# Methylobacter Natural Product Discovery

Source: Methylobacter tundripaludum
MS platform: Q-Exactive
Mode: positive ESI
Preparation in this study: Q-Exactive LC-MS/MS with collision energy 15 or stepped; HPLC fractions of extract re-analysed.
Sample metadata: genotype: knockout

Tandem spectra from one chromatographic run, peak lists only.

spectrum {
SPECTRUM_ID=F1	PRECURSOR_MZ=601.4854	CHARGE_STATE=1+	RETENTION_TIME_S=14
541.4882 <4.2>
485.3524 <4.3>
372.8838 <4.3>
299.0792 <6.1>
283.0845 <5.9>
267.0896 <6.4>
247.0120 <26.6>
232.9965 <34.9>
230.9807 <4.8>
229.0015 <100.0>
214.9858 <49.3>
214.1703 <4.3>
213.0067 <23.8>
198.9910 <7.0>
}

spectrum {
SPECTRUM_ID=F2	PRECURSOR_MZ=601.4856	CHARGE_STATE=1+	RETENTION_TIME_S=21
601.4866 <6.1>
415.9902 <5.0>
356.3452 <5.2>
354.1596 <5.0>
281.0691 <4.9>
267.0895 <18.1>
247.0121 <29.8>
232.9965 <29.1>
230.9806 <13.8>
229.0015 <100.0>
214.9859 <37.8>
213.0066 <34.0>
198.9909 <7.9>
197.0117 <26.8>
}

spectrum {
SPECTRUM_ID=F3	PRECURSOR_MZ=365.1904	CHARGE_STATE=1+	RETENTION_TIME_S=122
365.1906 <67.5>
333.1640 <18.5>
239.1251 <28.8>
227.1252 <19.8>
195.0989 <85.2>
183.0989 <18.7>
181.0832 <21.2>
165.0884 <100.0>
163.0727 <16.7>
153.0883 <49.4>
151.0727 <42.4>
141.0883 <20.5>
139.0726 <42.6>
127.0726 <29.5>
}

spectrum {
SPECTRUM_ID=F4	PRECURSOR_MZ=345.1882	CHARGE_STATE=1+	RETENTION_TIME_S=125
345.1882 <23.5>
301.1611 <2.1>
269.1353 <100.0>
225.1094 <3.9>
193.0832 <88.2>
}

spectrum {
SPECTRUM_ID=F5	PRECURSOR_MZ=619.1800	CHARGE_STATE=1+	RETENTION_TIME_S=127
619.1830 <7.3>
487.1401 <55.0>
359.0662 <2.9>
355.0980 <100.0>
255.8374 <2.0>
227.0242 <15.1>
}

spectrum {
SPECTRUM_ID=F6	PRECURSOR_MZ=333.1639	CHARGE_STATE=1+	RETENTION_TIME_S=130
333.1641 <17.7>
193.0834 <16.1>
181.0833 <60.1>
165.0885 <58.8>
153.0884 <100.0>
141.0884 <48.4>
}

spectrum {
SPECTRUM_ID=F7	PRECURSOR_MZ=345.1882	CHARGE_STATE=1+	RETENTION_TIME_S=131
345.1884 <37.9>
314.8385 <3.9>
313.0314 <4.8>
309.2776 <4.5>
298.9819 <4.0>
269.1353 <100.0>
226.1270 <4.6>
207.0987 <5.2>
193.0833 <88.4>
191.8866 <4.8>
164.9806 <3.9>
153.0884 <5.4>
148.8345 <3.9>
91.9276 <4.4>
}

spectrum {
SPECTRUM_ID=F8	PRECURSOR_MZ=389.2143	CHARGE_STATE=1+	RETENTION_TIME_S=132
389.2145 <23.3>
357.1884 <5.6>
345.1882 <2.1>
313.1613 <100.0>
281.1354 <5.9>
269.1353 <3.6>
237.1095 <60.4>
}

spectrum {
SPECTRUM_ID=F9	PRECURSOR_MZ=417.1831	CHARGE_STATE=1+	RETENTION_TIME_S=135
341.1568 <8.5>
291.1170 <100.0>
279.1171 <11.3>
265.1041 <3.7>
259.0910 <31.5>
247.0911 <7.2>
215.0650 <2.4>
161.0546 <2.7>
}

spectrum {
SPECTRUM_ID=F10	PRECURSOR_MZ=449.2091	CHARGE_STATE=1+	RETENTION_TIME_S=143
387.1730 <35.4>
373.1833 <15.1>
297.1301 <4.7>
249.1071 <100.0>
237.1071 <19.9>
205.0811 <20.2>
173.0548 <17.1>
161.0548 <2.4>
}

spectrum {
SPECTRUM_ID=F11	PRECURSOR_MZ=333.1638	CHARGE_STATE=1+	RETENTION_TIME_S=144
333.1642 <16.7>
193.0834 <15.2>
181.0834 <56.4>
165.0885 <56.6>
153.0885 <100.0>
141.0884 <42.1>
}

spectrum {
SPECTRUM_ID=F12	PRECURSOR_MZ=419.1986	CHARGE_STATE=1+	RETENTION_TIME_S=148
293.1327 <100.0>
281.1327 <16.1>
261.1068 <8.0>
249.1069 <11.3>
161.0546 <8.2>
}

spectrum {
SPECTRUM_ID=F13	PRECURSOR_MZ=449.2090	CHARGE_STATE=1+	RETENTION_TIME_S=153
449.2102 <7.7>
387.1736 <5.8>
279.1179 <99.6>
267.1180 <15.1>
249.1075 <100.0>
217.0814 <2.5>
205.0814 <24.1>
193.0813 <2.4>
161.0551 <10.4>
}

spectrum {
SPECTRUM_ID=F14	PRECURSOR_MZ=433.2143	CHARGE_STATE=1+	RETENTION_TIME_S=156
408.4435 <5.6>
325.3348 <5.5>
321.2420 <5.8>
277.1875 <5.9>
263.1225 <73.7>
251.1225 <11.2>
249.1071 <100.0>
245.0760 <8.2>
237.1069 <5.9>
219.0967 <18.0>
205.0809 <25.2>
196.8542 <5.5>
161.0546 <8.2>
138.8601 <5.4>
}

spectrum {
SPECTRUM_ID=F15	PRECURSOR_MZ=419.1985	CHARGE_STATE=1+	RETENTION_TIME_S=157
343.1729 <2.1>
313.1615 <13.2>
293.1331 <11.7>
281.1331 <51.7>
249.1072 <100.0>
237.1098 <7.6>
205.0811 <7.8>
161.0549 <19.9>
}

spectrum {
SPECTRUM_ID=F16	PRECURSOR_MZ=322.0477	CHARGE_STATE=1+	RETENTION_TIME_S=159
322.0482 <82.3>
308.0322 <100.0>
290.0219 <2.1>
278.0218 <25.0>
}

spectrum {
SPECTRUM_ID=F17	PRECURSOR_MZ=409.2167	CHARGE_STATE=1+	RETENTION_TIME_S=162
409.2167 <49.8>
345.1644 <35.9>
239.1250 <30.3>
227.1251 <31.5>
207.0989 <19.9>
195.0989 <100.0>
183.0989 <11.9>
181.0832 <27.1>
177.0884 <25.8>
165.0884 <63.4>
163.0727 <21.2>
153.0883 <83.5>
151.0727 <32.8>
139.0726 <17.7>
}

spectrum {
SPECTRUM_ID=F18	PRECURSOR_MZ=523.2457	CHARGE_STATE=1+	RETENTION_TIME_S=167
496.6956 <4.2>
493.2345 <4.2>
397.1810 <24.7>
367.1701 <100.0>
362.4268 <3.9>
355.1702 <16.4>
335.1434 <19.1>
261.1068 <97.4>
249.1069 <18.2>
184.9810 <3.8>
129.0521 <4.5>
114.8661 <4.1>
82.1086 <3.7>
78.0701 <3.9>
}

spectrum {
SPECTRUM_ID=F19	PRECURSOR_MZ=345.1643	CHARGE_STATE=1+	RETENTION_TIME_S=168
345.1645 <4.7>
207.0990 <10.2>
195.0989 <77.4>
193.0833 <11.5>
183.0989 <4.1>
181.0833 <41.8>
177.0884 <25.7>
167.1039 <2.1>
165.0884 <84.7>
153.0884 <100.0>
151.0727 <2.3>
}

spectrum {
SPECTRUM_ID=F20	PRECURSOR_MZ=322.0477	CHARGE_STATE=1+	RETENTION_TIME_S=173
322.0487 <74.8>
308.0327 <100.0>
278.0222 <23.5>
}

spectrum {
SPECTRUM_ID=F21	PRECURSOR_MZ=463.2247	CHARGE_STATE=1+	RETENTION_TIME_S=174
249.1074 <100.0>
237.1075 <10.2>
205.0814 <17.9>
}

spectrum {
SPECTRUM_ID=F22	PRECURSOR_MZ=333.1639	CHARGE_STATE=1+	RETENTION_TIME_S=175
333.1646 <18.2>
195.0993 <2.0>
193.0837 <15.4>
181.0836 <57.4>
165.0887 <62.5>
153.0887 <100.0>
151.0731 <2.2>
141.0886 <45.5>
}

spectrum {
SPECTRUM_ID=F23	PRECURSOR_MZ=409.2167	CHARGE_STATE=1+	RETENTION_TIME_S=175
409.2177 <31.9>
345.1653 <25.5>
239.1257 <38.7>
227.1257 <16.3>
213.1100 <20.6>
207.0994 <16.9>
195.0994 <100.0>
183.0994 <19.8>
181.0836 <24.1>
165.0888 <92.1>
163.0731 <27.1>
153.0887 <63.8>
151.0731 <28.6>
139.0730 <33.5>
}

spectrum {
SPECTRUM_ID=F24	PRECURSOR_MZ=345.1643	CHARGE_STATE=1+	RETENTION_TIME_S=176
345.1647 <6.8>
207.0992 <13.8>
195.0991 <92.5>
193.0834 <13.6>
181.0834 <41.6>
177.0885 <28.0>
165.0885 <100.0>
153.0885 <87.5>
}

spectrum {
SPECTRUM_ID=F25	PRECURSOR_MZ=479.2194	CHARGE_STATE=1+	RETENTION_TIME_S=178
462.4925 <5.0>
420.6923 <5.3>
387.1733 <20.3>
346.0816 <5.4>
327.9553 <5.0>
293.1333 <28.5>
291.1176 <16.8>
279.1176 <6.0>
261.1073 <100.0>
249.1074 <37.2>
193.8883 <4.9>
161.0549 <5.7>
155.0703 <4.8>
80.8896 <5.1>
}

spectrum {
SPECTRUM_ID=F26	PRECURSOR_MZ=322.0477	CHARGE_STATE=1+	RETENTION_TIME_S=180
322.0485 <82.4>
308.0324 <100.0>
278.0220 <19.1>
}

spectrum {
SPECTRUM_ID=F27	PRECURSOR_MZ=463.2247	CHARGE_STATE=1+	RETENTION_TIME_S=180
293.1334 <53.0>
281.1334 <8.1>
263.1228 <2.8>
249.1074 <100.0>
237.1076 <12.5>
205.0813 <27.4>
}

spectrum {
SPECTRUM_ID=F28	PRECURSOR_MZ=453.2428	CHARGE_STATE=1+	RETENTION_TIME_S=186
453.2439 <22.1>
283.1515 <33.7>
253.1412 <9.4>
239.1257 <9.3>
227.1257 <6.8>
225.1101 <12.8>
207.0995 <100.0>
195.0993 <57.8>
183.0993 <16.5>
181.0836 <7.5>
177.0888 <90.7>
165.0888 <73.4>
163.0731 <6.8>
153.0887 <34.3>
}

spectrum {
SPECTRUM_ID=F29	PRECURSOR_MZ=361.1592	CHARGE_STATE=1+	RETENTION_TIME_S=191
333.1649 <12.8>
291.8658 <4.3>
211.0942 <27.0>
199.0941 <6.2>
195.0629 <8.1>
193.0836 <25.6>
181.0836 <100.0>
169.0836 <12.4>
167.1044 <16.7>
165.0887 <47.9>
153.0887 <39.1>
151.0730 <47.5>
141.0886 <12.4>
139.0730 <21.8>
}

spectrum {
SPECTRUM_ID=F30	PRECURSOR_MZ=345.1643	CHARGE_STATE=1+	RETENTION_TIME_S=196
345.1649 <5.2>
207.0993 <14.3>
195.0992 <68.5>
193.0837 <10.3>
183.0993 <2.0>
181.0835 <38.0>
177.0887 <21.4>
165.0887 <62.6>
153.0886 <100.0>
151.0730 <6.0>
91.9278 <2.6>
}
